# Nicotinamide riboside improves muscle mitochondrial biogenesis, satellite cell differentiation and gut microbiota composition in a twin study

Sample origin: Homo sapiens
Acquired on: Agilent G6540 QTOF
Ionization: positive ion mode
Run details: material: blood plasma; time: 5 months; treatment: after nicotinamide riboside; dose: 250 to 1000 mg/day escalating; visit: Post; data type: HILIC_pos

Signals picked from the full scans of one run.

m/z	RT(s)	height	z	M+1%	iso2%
156.112	403	3.6e2	-	-	-
398.979	404	6.0e2	-	-	-
439.386	404	4.2e2	-	-	-
537.534	404	9.4e2	-	-	-
244.191	404	8.5e2	-	-	-
158.964	404	3.8e2	-	-	-
105.954	405	1.7e3	-	-	-
419.998	405	1.1e3	-	-	-
364.339	405	6.6e2	-	-	-
644.487	405	3.7e2	-	-	-
125.985	406	5.8e2	-	-	-
226.179	406	5.5e2	-	-	-
152.118	406	5.1e2	-	-	-
565.568	406	4.8e2	-	-	-
316.319	406	4.4e2	-	-	-
237.234	406	4.0e2	-	-	-
358.093	406	4.0e2	-	-	-
130.159	406	2.0e3	-	-	-
112.039	406	4.1e2	-	-	-
395.169	406	3.9e2	-	-	-
165.112	407	5.0e2	-	-	-
436.338	408	8.4e2	-	-	-
162.113	408	5.0e2	-	-	-
184.143	408	5.0e2	-	-	-
378.321	408	4.5e2	-	-	-
203.065	408	6.9e2	-	-	-
141.957	408	4.3e2	-	-	-
182.960	409	6.1e2	-	-	-
322.287	409	5.4e2	-	-	-
157.133	409	4.9e2	-	-	-
437.345	409	4.4e2	-	-	-
146.081	409	3.9e2	-	-	-
393.293	409	3.7e2	-	-	-
384.401	410	5.3e2	-	-	-
628.497	410	4.5e2	-	-	-
333.298	410	4.3e2	-	-	-
724.979	410	3.9e2	-	-	-
219.098	411	8.6e2	-	-	-
124.038	411	4.6e2	-	-	-
226.182	411	4.6e2	-	-	-
111.055	411	4.3e2	-	-	-
111.091	411	3.8e2	-	-	-
367.994	411	9.8e2	-	-	-
229.199	411	4.0e2	-	-	-
341.897	412	5.3e2	-	-	-
382.929	412	4.3e2	-	-	-
175.144	412	1.7e3	-	-	-
205.082	412	6.8e2	-	-	-
308.296	412	6.4e2	-	-	-
225.133	412	4.5e2	-	-	-
436.342	413	9.8e2	-	-	-
468.966	413	6.5e2	-	-	-
311.316	414	5.2e2	-	-	-
210.162	414	4.9e2	-	-	-
470.970	414	4.1e2	-	-	-
663.453	414	1.5e3	-	-	-
223.988	414	4.7e2	-	-	-
279.159	414	4.3e2	-	-	-
181.169	414	4.0e2	-	-	-
229.196	415	5.9e2	-	-	-
112.039	415	5.2e2	-	-	-
389.973	415	4.9e2	-	-	-
195.148	415	4.2e2	-	-	-
709.517	415	4.1e2	-	-	-
308.291	415	7.7e2	-	-	-
168.123	415	7.1e2	-	-	-
125.985	415	5.8e2	-	-	-
416.146	415	4.4e2	-	-	-
123.055	415	4.3e2	-	-	-
409.369	415	4.1e2	-	-	-
242.222	415	4.1e2	-	-	-
145.984	416	4.9e2	-	-	-
123.085	417	1.2e3	-	-	-
336.316	417	5.8e2	-	-	-
103.050	417	5.7e2	-	-	-
497.423	418	4.2e2	-	-	-
502.085	419	1.4e3	1	22	-
534.042	419	5.7e2	-	-	-
83.060	419	4.3e2	-	-	-
237.230	419	4.3e2	-	-	-
373.069	419	1.2e3	-	-	-
524.067	419	7.5e2	-	-	-
240.030	419	4.3e2	-	-	-
133.076	419	3.9e2	-	-	-
139.050	419	3.9e2	-	-	-
200.041	420	1.7e3	-	-	-
365.064	420	9.4e2	-	-	-
222.113	420	9.0e2	-	-	-
387.047	420	8.2e2	-	-	-
256.002	420	6.6e2	-	-	-
501.077	420	4.7e2	-	-	-
375.065	420	4.0e2	-	-	-
131.163	420	3.6e2	-	-	-
364.341	420	8.5e2	-	-	-
217.999	420	4.9e2	-	-	-
157.133	420	4.5e2	-	-	-
225.133	421	5.8e2	-	-	-
199.134	422	6.4e2	-	-	-
171.149	422	4.0e2	-	-	-
428.384	423	5.4e2	-	-	-
